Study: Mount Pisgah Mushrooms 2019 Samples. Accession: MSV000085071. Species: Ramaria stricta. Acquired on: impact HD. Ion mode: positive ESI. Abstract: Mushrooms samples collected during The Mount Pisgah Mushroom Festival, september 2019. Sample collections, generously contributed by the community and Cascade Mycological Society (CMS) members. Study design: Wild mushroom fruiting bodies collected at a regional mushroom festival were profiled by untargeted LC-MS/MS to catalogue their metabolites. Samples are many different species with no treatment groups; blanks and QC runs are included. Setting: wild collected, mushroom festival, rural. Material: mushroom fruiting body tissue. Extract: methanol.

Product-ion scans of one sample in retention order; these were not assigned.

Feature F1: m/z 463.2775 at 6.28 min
[
131.0216:2
355.2148:38
356.2190:9
357.2227:1
373.2268:1
463.2770:100
]

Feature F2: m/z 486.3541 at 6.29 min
[
107.0576:7
109.0371:7
121.0751:5
125.1061:7
135.0927:7
147.0944:5
149.1097:43
163.1259:8
191.0872:24
219.1921:17
227.1271:7
245.1387:11
315.2202:100
316.2234:23
]

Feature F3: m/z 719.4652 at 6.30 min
[
120.9398:16
328.1167:24
369.2317:100
370.2344:91
371.2377:16
387.2422:37
388.2461:33
599.5024:66
600.5087:26
621.4835:96
622.4881:43
623.4924:12
717.4894:17
719.4690:50
]

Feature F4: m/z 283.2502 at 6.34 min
[
81.0397:92
83.0543:91
93.0376:49
95.0564:71
102.0627:100
107.0575:70
109.0725:63
111.0544:58
116.0812:71
130.0993:42
200.1851:60
240.2549:75
]

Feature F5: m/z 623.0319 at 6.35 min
[
289.9330:6
329.9485:5
331.9415:7
351.9514:6
393.9639:17
413.9692:8
415.9663:10
455.9816:12
475.9890:19
477.9859:33
540.0038:85
541.0072:9
558.0145:24
623.0315:100
]

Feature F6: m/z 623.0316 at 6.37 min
[
331.9430:7
333.9362:4
351.9529:4
393.9628:15
413.9715:9
415.9662:14
455.9810:14
457.9761:5
475.9882:16
477.9832:24
540.0027:79
541.0058:10
558.0145:21
623.0308:100
]

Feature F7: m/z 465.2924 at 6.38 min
[
96.0521:4
109.0717:4
130.0428:5
131.0203:4
223.0437:3
355.2102:7
356.2165:4
357.2307:30
358.2330:6
375.2431:4
462.3265:4
463.2809:42
465.2951:100
]

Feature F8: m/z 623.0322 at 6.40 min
[
331.9433:10
351.9517:7
393.9619:17
413.9722:10
415.9654:9
455.9828:16
457.9780:6
475.9882:17
477.9845:28
478.9803:5
540.0042:82
541.0086:10
558.0160:26
623.0321:100
]

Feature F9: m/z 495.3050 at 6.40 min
[
125.0741:2
135.0945:2
139.0886:2
169.0227:2
176.0429:2
252.0924:2
323.1894:2
355.2153:56
356.2171:11
492.3684:2
493.2513:2
493.3005:3
493.3273:4
495.3057:100
]

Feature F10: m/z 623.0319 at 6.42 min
[
289.9332:6
331.9431:10
351.9537:4
353.9452:4
393.9634:18
413.9706:10
415.9635:12
455.9821:14
475.9906:16
477.9860:26
540.0037:79
541.0066:8
558.0161:20
623.0313:100
]

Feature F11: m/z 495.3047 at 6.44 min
[
105.0458:3
109.0718:4
154.9877:4
193.1016:4
291.1821:3
337.2599:3
339.2757:4
355.2156:46
356.2158:20
463.2829:3
492.3105:3
493.2842:6
493.3241:7
495.3049:100
]

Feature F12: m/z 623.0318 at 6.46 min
[
289.9300:7
331.9458:8
351.9492:5
393.9615:16
413.9706:8
415.9677:12
455.9836:12
457.9822:6
475.9890:15
477.9873:31
540.0042:86
541.0081:11
558.0143:21
623.0316:100
]

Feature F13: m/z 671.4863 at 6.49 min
[
95.0574:4
263.2223:4
319.2127:7
329.2883:6
357.1923:5
375.2419:7
389.2382:5
474.3701:4
575.4980:12
576.5067:6
637.4487:4
669.4083:4
669.4715:15
671.4841:100
]

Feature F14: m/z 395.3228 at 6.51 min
[
109.0741:32
157.0795:53
197.1132:32
199.1297:41
209.1138:35
211.1297:72
213.1452:35
223.1295:33
249.1495:55
250.1551:41
251.1653:53
253.1806:44
375.2939:100
377.3087:31
]

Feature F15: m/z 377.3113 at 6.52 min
[
142.0532:7
149.1096:13
157.0785:100
158.0828:17
159.0946:60
160.0984:6
171.0959:14
197.1134:7
249.1472:6
251.1644:8
252.1711:6
253.1805:7
375.2961:11
377.3122:75
]

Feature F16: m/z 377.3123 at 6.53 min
[
107.0583:7
142.0548:6
149.1096:13
157.0788:100
158.0829:16
159.0946:53
160.0979:6
171.0959:8
183.0972:6
249.1490:6
251.1647:8
253.1793:6
375.2959:10
377.3112:49
]

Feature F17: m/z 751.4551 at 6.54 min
[
439.2160:3
457.2299:3
513.3541:3
599.5032:4
613.4827:4
617.4514:3
635.4653:10
636.4672:6
653.4754:100
654.4794:46
655.4869:13
656.4930:4
733.4400:3
751.4556:32
]

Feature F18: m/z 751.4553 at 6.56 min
[
277.2033:3
439.2166:3
457.2276:3
513.3538:3
613.4819:6
617.4539:3
635.4650:11
636.4695:5
653.4763:100
654.4797:49
655.4847:11
656.4943:3
733.4421:4
751.4559:35
]

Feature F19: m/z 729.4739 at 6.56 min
[
109.0736:10
149.1095:12
155.0842:8
195.1179:7
263.2220:13
277.2011:11
337.2642:12
491.3705:74
492.3743:29
531.4015:100
532.4062:37
533.4071:10
613.4830:15
631.4915:13
]

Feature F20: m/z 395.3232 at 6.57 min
[
157.0793:57
159.0940:45
169.0796:33
183.0957:34
197.1127:54
199.1288:52
211.1301:74
213.1462:45
223.1301:34
225.1465:35
251.1640:100
253.1811:68
293.2152:32
377.3112:57
]

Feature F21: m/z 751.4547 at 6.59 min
[
120.9402:4
439.2154:5
513.3517:4
599.5039:5
613.4806:5
617.4547:4
635.4634:15
636.4681:7
651.4636:7
653.4751:100
654.4790:42
655.4855:13
749.4387:4
751.4527:36
]

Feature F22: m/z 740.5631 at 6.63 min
[
81.0400:10
109.0735:8
142.9248:8
154.9861:7
260.2238:8
261.2047:12
263.2239:10
337.2606:8
461.1974:61
462.2035:18
599.5020:100
600.5037:45
601.5090:16
737.4638:9
]

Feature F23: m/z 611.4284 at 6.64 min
[
123.0913:1
139.0297:1
149.0740:1
277.2021:1
317.1973:30
318.1999:8
319.2086:4
329.2364:2
333.1938:2
334.1950:1
335.2101:6
597.4467:3
609.3947:1
611.4268:100
]

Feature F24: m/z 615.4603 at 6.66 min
[
221.1000:2
235.1166:1
317.1969:4
318.2014:2
319.2111:2
320.2159:1
335.2090:19
336.2135:4
337.2177:1
597.4496:2
598.4499:1
612.4316:9
613.4355:5
615.4594:100
]

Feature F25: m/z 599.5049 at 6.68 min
[
81.0368:19
95.0574:29
105.0431:26
107.0592:20
109.0725:17
123.0906:30
133.0613:15
161.1100:19
263.2254:24
596.3904:33
596.4542:25
597.4036:24
597.5091:14
599.5052:100
]

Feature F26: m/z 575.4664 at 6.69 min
[
81.0392:28
95.0566:41
105.0424:20
107.0574:28
109.0734:35
119.0591:20
121.0751:24
133.0767:25
135.0922:40
147.0929:24
149.1104:28
161.1104:34
263.2239:32
277.2025:100
]

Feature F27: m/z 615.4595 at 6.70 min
[
195.0816:1
221.1014:1
235.1173:2
278.2072:1
317.1952:4
319.2202:1
320.2144:1
333.1909:1
335.2080:18
336.2094:3
337.2250:1
612.4188:1
613.4467:10
615.4594:100
]

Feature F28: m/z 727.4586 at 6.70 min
[
95.0565:15
132.0771:14
149.1116:13
275.1899:17
277.2039:16
293.1982:100
294.2011:26
491.3733:38
531.4018:20
573.4929:18
629.4770:74
630.4807:45
631.4902:14
727.4625:17
]

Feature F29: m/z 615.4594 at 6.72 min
[
195.0810:10
201.1424:2
235.1143:4
317.1988:7
319.2174:4
321.2279:2
335.2103:39
336.2148:8
337.2164:3
357.1923:3
540.0095:2
612.4274:3
613.4435:40
615.4579:100
]

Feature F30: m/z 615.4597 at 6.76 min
[
135.0921:3
195.0807:18
277.2016:7
295.2120:4
317.1979:11
319.2148:9
335.2086:91
336.2123:12
337.2243:9
357.1887:5
447.3191:7
599.4683:3
613.4424:19
615.4572:100
]
